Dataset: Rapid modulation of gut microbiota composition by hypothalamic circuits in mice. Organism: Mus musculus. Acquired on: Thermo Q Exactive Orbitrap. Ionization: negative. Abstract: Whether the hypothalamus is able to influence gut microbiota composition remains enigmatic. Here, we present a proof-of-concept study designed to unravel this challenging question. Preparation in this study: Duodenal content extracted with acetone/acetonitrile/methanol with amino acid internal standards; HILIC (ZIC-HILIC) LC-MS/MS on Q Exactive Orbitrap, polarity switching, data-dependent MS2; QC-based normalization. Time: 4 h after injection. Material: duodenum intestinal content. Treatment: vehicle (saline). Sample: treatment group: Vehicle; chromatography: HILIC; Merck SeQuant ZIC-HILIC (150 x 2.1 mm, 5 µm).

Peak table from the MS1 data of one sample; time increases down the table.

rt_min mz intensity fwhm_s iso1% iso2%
4.98 305.0125 5.0e4 52 - -
4.98 228.9015 4.3e4 101 - -
5.04 333.0939 6.2e5 17 - -
5.04 111.0101 4.8e5 39 - -
5.04 756.3416 2.5e5 17 - -
5.04 390.0975 2.4e5 17 - -
5.04 151.0185 1.5e5 13 - -
5.04 200.0570 1.4e5 17 - -
5.04 110.0260 1.2e5 17 - -
5.04 475.0662 1.2e5 13 - -
5.04 94.0054 1.1e5 81 - -
5.04 122.0009 6.5e4 186 - -
5.09 214.0223 8.9e5 16 - -
5.09 357.0553 3.9e5 13 - -
5.09 182.9980 3.1e5 59 - -
5.09 187.0036 2.6e5 16 - -
5.09 539.1808 2.4e5 20 - -
5.09 371.0058 1.3e5 13 - -
5.09 664.3036 1.1e5 16 - -
5.09 189.0005 1.1e5 13 - -
5.09 362.1028 1.0e5 20 - -
5.09 278.9692 7.5e4 13 - -
5.09 176.0291 5.8e4 33 - -
5.15 133.0096 7.4e5 23 - -
5.15 71.0139 5.6e5 26 - -
5.15 197.0323 3.8e5 13 - -
5.15 133.0083 3.7e5 13 - -
5.15 325.0414 2.7e5 20 - -
5.15 108.0215 1.9e5 13 - -
5.15 273.1090 1.6e5 23 - -
5.15 265.0187 1.5e5 13 - -
5.15 126.0322 8.7e4 46 - -
5.20 133.0239 2.2e5 29 - -
5.20 158.0468 2.0e5 23 - -
5.20 133.0558 1.9e5 23 - -
5.20 133.0060 1.9e5 26 - -
5.20 317.0105 1.2e5 16 - -
5.26 444.3332 3.6e5 10 - -
5.26 188.0936 7.4e4 13 - -
5.26 780.3630 4.9e4 16 - -
5.31 173.0575 9.7e5 19 - -
5.31 267.0354 7.3e5 19 - -
5.31 133.0572 2.2e5 26 - -
5.31 229.0061 2.1e5 130 - -
5.31 183.0010 1.0e5 29 - -
5.31 114.9911 7.7e4 68 - -
5.31 152.9969 5.9e4 19 - -
5.37 163.0623 7.9e5 16 - -
5.37 182.9822 3.5e5 88 - -
5.37 132.9734 1.7e5 16 - -
5.42 132.8691 5.0e5 19 - -
5.42 275.0212 6.9e4 19 - -
5.42 232.0008 5.7e4 42 - -
5.47 145.0154 9.4e5 13 - -
5.47 244.9856 4.4e4 65 - -
5.53 514.3166 5.9e5 42 - -
5.53 648.3064 8.5e4 36 - -
5.53 401.1564 5.7e4 13 - -
5.53 187.0985 4.4e4 19 - -
5.53 191.9948 3.9e4 16 - -
5.58 168.9822 3.2e5 19 - -
5.58 180.0344 7.7e4 52 - -
5.58 707.3168 4.6e4 23 - -
5.64 91.9907 1.6e5 10 - -
5.69 514.3584 1.4e5 23 - -
5.69 514.2223 1.2e5 36 - -
5.69 79.9565 4.1e4 33 - -
5.74 514.2449 8.4e5 26 24 -
5.74 514.2528 6.2e5 19 - -
5.74 68.9954 4.4e5 20 - -
5.74 515.3189 3.0e5 23 - -
5.74 514.2334 2.8e5 29 30 -
5.74 513.9760 9.8e4 23 - -
5.80 128.5744 5.4e5 29 - -
5.80 473.1455 3.6e5 13 - -
5.80 128.8251 1.4e5 26 - -
5.80 271.1277 7.6e4 26 - -
5.80 188.0362 5.9e4 20 - -
5.80 79.9552 3.4e4 39 - -
5.85 357.0798 6.1e5 10 - -
5.85 556.3324 2.3e5 13 - -
5.85 118.0173 5.4e4 63 - -
5.91 408.0904 3.5e5 20 - -
5.91 193.0183 6.9e4 62 - -
5.96 312.9990 6.0e5 16 - -
5.96 232.9764 4.7e5 10 - -
5.96 182.9978 2.3e5 46 - -
5.96 197.0463 7.0e4 23 - -
5.96 159.0311 5.3e4 17 - -
5.96 375.2756 4.3e4 46 - -
5.96 221.0671 4.3e4 20 - -
5.96 327.2333 3.6e4 62 - -
5.96 126.0210 3.2e4 13 - -
6.02 182.9829 3.7e5 30 - -
6.02 113.9902 1.8e5 33 - -
6.02 124.9562 1.5e5 30 - -
6.02 183.0559 5.2e4 49 - -
6.02 194.1041 5.2e4 112 - -
6.02 137.0003 5.1e4 23 - -
6.02 148.0250 4.6e4 50 - -
6.02 194.9895 4.0e4 23 - -
6.02 467.3025 3.8e4 79 - -
6.07 254.0153 1.0e6 16 9 -
6.07 135.9721 8.6e5 23 - -
6.07 68.9958 8.1e5 17 - -
6.07 325.0412 6.3e5 16 - -
6.07 147.0309 5.9e5 20 - -
6.07 267.0354 5.9e5 16 - -
6.07 204.0340 3.5e5 26 - -
6.07 154.9997 2.9e5 20 - -
6.07 99.0096 2.5e5 23 - -
6.07 136.8643 2.4e5 26 - -
6.07 211.0019 2.2e5 16 - -
6.07 169.0516 2.0e5 16 - -
6.07 231.9318 1.9e5 23 - -
6.07 90.9806 1.8e5 46 - -
6.07 738.5096 1.6e5 33 - -
6.07 163.0623 1.5e5 26 - -
6.07 83.0255 1.4e5 23 - -
6.07 309.0461 1.3e5 13 - -
6.07 111.0101 1.2e5 20 - -
6.07 183.0051 1.0e5 20 - -
6.07 236.0051 8.9e4 23 - -
6.07 212.9992 8.2e4 20 - -
6.07 85.0299 7.4e4 26 - -
6.07 138.0207 7.2e4 16 - -
6.07 247.0268 7.0e4 13 - -
6.07 699.4988 6.9e4 23 62 -
6.07 308.9920 6.5e4 13 - -
6.07 499.2923 6.0e4 23 - -
6.07 165.0315 6.0e4 20 - -
6.07 159.0673 5.8e4 16 - -
6.07 91.0168 5.6e4 43 - -
6.07 124.0164 5.3e4 33 - -
6.07 96.9610 5.1e4 13 - -
6.07 138.0321 5.0e4 16 - -
6.07 155.8752 4.8e4 23 - -
6.07 138.8612 4.3e4 20 - -
6.07 179.0572 4.1e4 26 - -
6.07 84.0096 3.8e4 40 - -
6.07 90.9897 3.8e4 33 - -
6.07 140.0363 3.3e4 17 - -
6.13 132.8691 8.1e5 30 - -
6.13 133.0197 6.7e5 16 - -
6.13 71.0139 6.0e5 16 - -
6.13 134.8662 5.0e5 26 - -
6.13 142.9997 1.8e5 23 - -
6.13 528.2627 1.7e5 16 - -
6.13 177.0414 1.6e5 20 - -
6.13 253.0752 1.6e5 10 - -
6.13 238.0207 1.4e5 16 - -
6.13 72.9932 1.2e5 23 - -
6.13 185.0231 1.2e5 16 - -
6.13 225.0080 1.2e5 13 - -
6.13 96.0099 1.1e5 20 - -
6.13 237.0076 9.0e4 23 - -
6.13 174.0134 8.5e4 23 - -
6.13 166.0156 7.4e4 26 - -
6.13 275.0213 6.3e4 20 - -
6.13 223.0465 6.1e4 23 - -
6.13 182.9234 6.0e4 65 - -
6.13 103.0410 5.9e4 56 - -
6.13 82.9465 5.9e4 20 - -
6.13 182.0466 5.9e4 26 - -
6.13 317.0085 5.3e4 17 - -
6.13 238.0288 4.9e4 16 - -
6.13 153.0317 4.8e4 13 - -
6.13 140.0111 4.4e4 16 - -
6.13 110.0008 4.1e4 23 - -
6.13 191.9948 4.0e4 23 - -
6.13 114.0208 3.4e4 20 - -
6.18 266.0626 2.7e5 13 - -
6.18 173.0576 2.5e5 13 - -
6.18 170.9437 2.3e5 13 - -
6.18 209.0131 2.0e5 16 - -
6.18 178.9781 1.2e5 30 - -
6.18 126.0322 6.1e4 40 - -
6.18 73.9707 5.6e4 26 - -
6.18 741.5265 5.3e4 20 - -
6.18 139.0048 4.3e4 26 - -
6.23 199.0385 9.8e5 13 - -
6.23 247.0936 9.1e5 13 - -
6.23 555.2738 8.0e5 13 - -
6.23 762.3885 6.4e5 10 - -
6.23 226.0574 3.5e5 13 - -
6.23 718.3603 2.8e5 13 - -
6.23 337.0389 2.1e5 23 - -
6.23 121.0307 6.9e4 46 - -
6.23 229.0097 6.5e4 33 - -
6.23 768.5505 5.4e4 20 - -
6.23 241.0356 4.6e4 16 - -
6.29 742.5400 1.1e5 30 72 -
6.35 507.2728 5.0e5 17 - -
6.35 706.3136 3.2e5 23 39 14
6.35 509.2884 1.6e5 13 - -
6.35 433.2361 1.6e5 23 - -
6.35 690.3180 8.3e4 16 - -
6.40 239.0776 6.1e4 50 - -
6.40 453.2860 2.9e4 23 - -
6.46 774.5474 3.3e5 13 50 22
6.46 216.0993 3.3e5 13 - -
6.46 91.9907 1.7e5 17 - -
6.46 772.5321 7.6e4 17 - -
6.46 511.3043 6.6e4 13 - -
6.46 140.9873 4.5e4 46 - -
6.46 79.9539 3.9e4 26 - -
6.51 514.2449 9.5e5 26 - -
6.51 514.3170 7.9e5 53 - -
6.51 528.2986 6.6e5 10 28 -
6.51 128.5744 6.0e5 26 - -
6.51 746.5142 5.6e5 13 46 -
6.51 704.2983 4.6e5 13 48 -
6.51 514.2333 4.1e5 26 - -
6.51 750.5475 2.8e5 17 38 -
6.51 128.8251 1.6e5 26 - -
6.51 182.9994 1.5e5 33 - -
6.51 748.5314 1.1e5 23 - -
6.51 749.5343 8.9e4 17 - -
6.51 144.0313 4.8e4 33 - -
6.51 168.9821 4.5e4 17 - -
6.57 189.0048 5.2e5 13 - -
6.57 722.5145 4.2e5 13 36 -
6.57 483.2729 4.1e5 10 - -
6.57 161.0102 1.5e5 13 - -
6.57 788.5259 1.4e5 17 - -
6.57 142.9996 1.1e5 27 - -
6.57 206.9972 7.8e4 13 - -
6.57 192.0344 5.4e4 17 - -
6.62 762.5105 4.5e5 17 48 -
6.62 790.5411 3.7e5 10 42 -
6.62 764.5258 3.4e5 13 47 -
6.62 179.0028 7.7e4 17 - -
6.68 738.5085 5.9e5 13 42 -
6.68 194.9975 1.6e5 17 - -
6.68 752.5594 5.6e4 13 - -
6.68 150.9924 2.7e4 17 - -
6.73 740.5235 6.5e5 13 53 -
6.73 857.5219 7.3e4 20 - -
6.73 90.9934 6.3e4 36 - -
6.79 714.5094 8.9e5 13 41 -
6.79 139.0082 3.7e5 13 - -
6.79 80.9655 2.8e5 17 - -
6.90 515.3194 6.1e5 17 - -
6.90 128.8251 3.6e5 13 - -
6.90 833.5201 2.8e5 16 - -
6.90 90.9805 1.4e5 23 - -
6.90 271.1273 1.3e5 20 - -
6.90 79.9556 6.8e4 30 - -
6.90 79.9540 4.7e4 20 - -
6.95 496.2712 1.4e5 13 - -
6.95 861.5524 1.0e5 20 - -
7.01 68.9957 6.0e5 16 - -
7.01 132.8688 2.1e5 13 - -
7.01 115.0414 3.6e4 23 - -
7.06 86.0000 6.0e5 13 - -
7.06 194.9975 5.5e5 13 - -
7.06 342.2398 3.7e5 10 - -
7.06 248.0799 3.4e5 13 - -
7.06 409.2358 1.6e5 26 - -
7.06 338.9716 1.1e5 13 - -
7.06 183.0048 1.1e5 33 - -
7.06 437.2670 9.7e4 39 - -
7.06 249.0616 4.4e4 36 - -
7.06 140.0112 4.2e4 30 - -
7.12 297.0462 9.7e5 16 - -
7.12 365.0362 8.0e5 13 - -
7.12 383.0466 6.6e5 13 - -
7.12 71.0139 6.5e5 13 - -
7.12 208.9863 6.1e5 16 - -
7.12 132.9931 5.9e5 82 - -
7.12 243.1713 5.5e5 13 - -
7.12 347.0256 3.8e5 16 - -
7.12 83.0143 3.5e5 16 - -
7.12 277.0020 3.4e5 13 - -
7.12 210.9838 3.0e5 49 - -
7.12 177.0413 2.8e5 33 - -
7.12 133.0100 2.6e5 23 - -
7.12 91.0285 1.7e5 23 - -
7.12 279.0356 1.6e5 13 - -
7.12 250.0027 1.5e5 16 - -
7.12 337.0413 1.4e5 16 - -
7.12 354.9210 1.2e5 16 - -
7.12 171.0785 1.2e5 36 - -
7.12 292.0308 1.2e5 13 - -
7.12 352.9241 1.1e5 16 - -
7.12 100.0049 8.7e4 40 - -
7.12 164.0477 7.1e4 13 - -
7.12 124.9892 7.0e4 13 - -
7.12 63.5051 6.7e4 39 - -
7.17 318.9628 1.0e6 16 13 81
7.17 530.2781 9.7e5 13 28 -
7.17 221.0307 8.9e5 13 - -
7.17 263.0406 4.0e5 16 - -
7.17 168.0147 3.4e5 10 - -
7.17 199.9974 2.8e5 10 - -
7.17 182.9977 2.0e5 52 - -
7.17 61.9863 1.9e5 16 - -
7.17 723.4790 1.8e5 16 96 -
7.17 96.0099 1.3e5 59 - -
7.17 254.0016 1.3e5 36 - -
7.17 338.0549 1.2e5 20 - -
7.17 79.9568 9.1e4 26 - -
7.17 322.9570 8.2e4 40 - -
7.17 159.0673 7.7e4 40 - -
7.17 94.0054 7.6e4 43 - -
7.17 136.0528 5.5e4 39 - -
7.17 293.1759 4.2e4 33 - -
7.23 178.8162 5.4e5 13 - -
7.23 180.8137 2.2e5 13 - -
7.23 113.9902 1.8e5 69 - -
7.23 144.9930 1.1e5 75 - -
7.23 156.0062 5.6e4 13 - -
7.23 73.9708 5.4e4 36 - -
7.23 166.0521 5.2e4 16 - -
7.28 252.9353 9.1e5 13 - -
7.28 71.0139 8.5e5 16 - -
7.28 254.9332 8.2e5 13 - -
7.28 68.9958 7.3e5 36 - -
7.28 131.0362 6.9e5 36 - -
7.28 130.0521 5.9e5 16 - -
7.28 147.0309 5.3e5 46 - -
7.28 279.2328 4.5e5 59 24 -
7.28 399.2752 4.5e5 13 - -
7.28 160.0448 4.5e5 33 - -
7.28 142.9933 4.3e5 10 - -
7.28 205.0358 4.0e5 39 - -
7.28 834.5291 2.9e5 10 - -
7.28 145.0517 2.7e5 36 - -
7.28 66.0097 2.6e5 65 - -
7.28 154.0157 2.4e5 13 - -
7.28 172.0989 2.2e5 33 - -
7.28 222.0271 2.0e5 23 - -
7.28 172.0264 1.9e5 20 - -
7.28 184.9935 1.8e5 78 - -
7.28 133.0518 1.7e5 52 - -
7.28 146.0471 1.7e5 65 - -
7.28 160.0627 1.2e5 56 - -
7.28 193.0361 1.2e5 33 - -
7.28 281.2485 1.2e5 42 - -
7.28 401.2918 1.1e5 33 - -
7.28 375.2755 1.0e5 30 - -
7.28 165.0427 1.0e5 78 - -
7.28 103.0410 9.6e4 39 - -
7.28 117.0570 9.2e4 62 - -
7.28 327.2330 9.0e4 65 - -
7.28 165.0566 8.9e4 20 - -
7.28 251.0407 8.2e4 30 - -
7.28 140.0365 6.0e4 36 - -
7.28 175.0732 5.6e4 36 - -
7.28 162.8952 5.6e4 36 - -
7.28 182.0467 5.6e4 36 - -
7.28 153.0316 5.5e4 40 - -
7.28 244.9855 5.3e4 23 - -
7.28 174.0416 5.3e4 30 - -
7.28 122.0260 5.2e4 39 - -
7.34 73.0296 6.6e5 39 - -
7.34 187.0385 3.2e5 13 - -
7.34 214.0573 2.3e5 23 - -
7.34 249.0074 2.1e5 20 - -
7.34 592.3632 2.1e5 13 57 -
7.34 139.0082 1.7e5 20 - -
7.34 144.0678 9.2e4 59 - -
7.34 136.9925 8.6e4 16 - -
7.34 595.3174 4.3e4 20 - -
7.34 88.0045 4.2e4 23 - -
7.39 303.0500 8.0e5 13 - -
7.39 152.9874 7.4e5 16 - -
7.39 305.0462 2.6e5 13 - -
7.39 161.0103 2.0e5 56 - -
7.39 90.9805 2.0e5 20 - -
7.39 331.0339 1.7e5 26 - -
7.39 103.0047 1.6e5 69 - -
7.39 168.9821 7.0e4 40 - -
7.39 91.0137 6.7e4 66 - -
7.39 301.2380 5.0e4 16 - -
7.45 135.0326 6.9e5 36 - -
7.45 135.9721 4.9e5 65 - -
7.45 133.0105 3.5e5 46 - -
7.45 133.0197 2.6e5 59 - -
7.45 163.0623 9.6e4 33 - -
7.45 222.9922 9.1e4 13 - -
7.45 134.0008 8.2e4 82 - -
7.45 84.0096 7.6e4 40 - -
7.45 150.0500 7.3e4 36 - -
7.45 109.0420 7.2e4 40 - -
7.45 215.9919 7.1e4 13 - -
7.45 112.9826 4.9e4 20 - -
7.50 207.9947 9.3e5 16 16 -
7.50 283.0781 8.0e5 13 - -
7.50 213.0079 7.4e5 13 - -
7.50 786.5316 6.4e5 16 51 -
7.50 154.9997 6.2e5 46 - -
7.50 220.0830 3.1e5 13 - -
7.50 256.0594 2.9e5 10 - -
7.50 91.0273 2.7e5 33 - -
7.50 646.3275 2.1e5 10 - -
7.50 130.9312 1.7e5 65 - -
7.50 124.9562 1.5e5 72 - -
7.50 138.0208 1.1e5 65 - -
7.50 241.9801 1.0e5 20 - -
